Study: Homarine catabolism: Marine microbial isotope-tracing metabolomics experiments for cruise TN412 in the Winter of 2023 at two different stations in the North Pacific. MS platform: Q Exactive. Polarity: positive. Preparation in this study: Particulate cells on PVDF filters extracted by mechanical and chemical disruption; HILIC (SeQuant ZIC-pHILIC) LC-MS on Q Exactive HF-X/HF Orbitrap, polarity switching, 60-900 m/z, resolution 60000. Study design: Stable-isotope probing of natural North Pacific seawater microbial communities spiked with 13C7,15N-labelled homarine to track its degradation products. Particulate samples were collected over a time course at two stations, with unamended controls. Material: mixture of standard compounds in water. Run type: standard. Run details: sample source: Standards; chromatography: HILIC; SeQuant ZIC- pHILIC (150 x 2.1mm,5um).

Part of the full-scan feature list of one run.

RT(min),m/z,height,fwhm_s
7.88,128.954,8.2e5,21
7.88,119.992,2.8e5,13
7.97,118.065,1.3e6,5
7.97,141.000,2.7e5,13
7.99,61.040,3.7e5,68
8.05,128.954,8.0e5,4
8.06,204.123,8.4e7,16
8.06,132.102,6.6e6,13
8.06,86.097,2.6e6,13
8.08,85.029,8.2e5,17
8.09,73.077,5.6e6,4
8.09,98.072,3.7e6,4
8.09,128.954,3.4e6,3
8.09,112.087,2.1e6,4
8.09,101.071,2.1e6,5
8.09,62.982,1.2e6,4
8.09,97.077,1.2e6,4
8.09,140.082,9.2e5,4
8.09,102.067,8.5e5,5
8.09,83.061,7.5e5,82
8.09,110.072,6.9e5,4
8.09,85.077,6.0e5,4
8.09,168.946,5.7e5,4
8.09,84.056,5.2e5,4
8.09,137.082,5.2e5,8
8.09,122.072,5.1e5,4
8.09,94.046,5.0e5,83
8.09,89.072,4.9e5,4
8.09,117.066,4.4e5,4
8.09,136.087,4.1e5,6
8.09,151.098,3.9e5,6
8.09,75.056,3.8e5,11
8.09,114.067,3.4e5,4
8.09,113.071,3.2e5,5
8.09,234.918,3.1e5,4
8.09,123.067,2.6e5,3
8.09,128.082,2.6e5,6
8.11,102.128,6.7e5,22
8.15,118.065,1.4e6,32
8.15,213.099,1.1e6,234
